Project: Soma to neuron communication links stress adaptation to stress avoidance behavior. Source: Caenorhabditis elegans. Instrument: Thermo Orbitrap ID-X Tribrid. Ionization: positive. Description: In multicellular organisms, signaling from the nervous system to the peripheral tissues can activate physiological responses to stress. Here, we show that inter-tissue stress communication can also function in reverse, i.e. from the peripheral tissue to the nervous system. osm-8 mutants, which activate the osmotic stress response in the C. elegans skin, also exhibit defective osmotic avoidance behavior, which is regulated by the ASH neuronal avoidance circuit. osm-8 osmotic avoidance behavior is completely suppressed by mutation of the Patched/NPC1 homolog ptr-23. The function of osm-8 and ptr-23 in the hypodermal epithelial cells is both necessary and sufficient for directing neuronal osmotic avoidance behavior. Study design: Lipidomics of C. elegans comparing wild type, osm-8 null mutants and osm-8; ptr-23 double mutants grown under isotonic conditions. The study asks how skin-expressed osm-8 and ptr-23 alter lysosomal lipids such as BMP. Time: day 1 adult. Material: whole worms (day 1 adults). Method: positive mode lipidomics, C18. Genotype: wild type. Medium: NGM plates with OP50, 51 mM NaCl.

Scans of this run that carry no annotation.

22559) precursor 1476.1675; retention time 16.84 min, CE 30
# MZ	I(rel)
591.5696	100
592.5741	67
754.5759	64
711.5324	47
712.5222	34
164.0087	34
1172.8927	32
184.0729	29
251.2949	28
314.0562	24

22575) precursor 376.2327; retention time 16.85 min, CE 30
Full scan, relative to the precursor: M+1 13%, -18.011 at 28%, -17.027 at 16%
# MZ	I(rel)
173.6592	100

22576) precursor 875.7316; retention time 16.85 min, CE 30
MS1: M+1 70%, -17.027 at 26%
# MZ	I(rel)
184.0732	100
817.6552	5
807.9094	4
185.0762	4
838.9641	4
109.0318	4
282.7786	3
163.9374	3

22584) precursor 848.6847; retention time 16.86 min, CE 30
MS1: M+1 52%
# MZ	I(rel)
184.0732	100
118.1226	7
116.1437	6
100.8447	6

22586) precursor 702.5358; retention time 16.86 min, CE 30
# MZ	I(rel)
89.0597	100
133.0857	73
569.6052	34
294.8335	33
280.7019	33
436.4561	31
170.2179	28

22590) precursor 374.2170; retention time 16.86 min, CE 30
# MZ	I(rel)
52.8866	100
264.2740	91
272.1074	85
135.7806	81

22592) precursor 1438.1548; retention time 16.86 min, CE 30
# MZ	I(rel)
591.5694	100
565.5565	60
262.8196	54
184.0729	50
540.0516	46
154.1854	42

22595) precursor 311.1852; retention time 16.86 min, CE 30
# MZ	I(rel)
192.7117	100
259.6979	87

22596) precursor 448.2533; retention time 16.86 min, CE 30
# MZ	I(rel)
88.1120	100
65.6625	45
98.4457	40
288.3076	39
316.4320	37
144.4792	36
97.3859	35

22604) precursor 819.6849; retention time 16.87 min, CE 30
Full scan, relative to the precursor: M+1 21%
# MZ	I(rel)
184.0730	100
185.0764	39
186.0773	29
187.0816	7
124.9997	4
86.0963	4
593.5692	3
87.1005	2
390.8874	2
104.1071	2

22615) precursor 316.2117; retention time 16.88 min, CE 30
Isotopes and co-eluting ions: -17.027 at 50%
# MZ	I(rel)
88.1122	100
216.1229	93
288.9824	88
98.0373	86
316.2081	84
69.0875	83
103.0688	80
70.0013	79
193.0138	78
312.0876	76
101.1118	76
54.9351	76
284.8516	73
148.9525	73

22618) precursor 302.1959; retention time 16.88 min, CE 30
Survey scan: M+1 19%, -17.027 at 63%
# MZ	I(rel)
112.0885	100
79.0863	91
61.9799	86
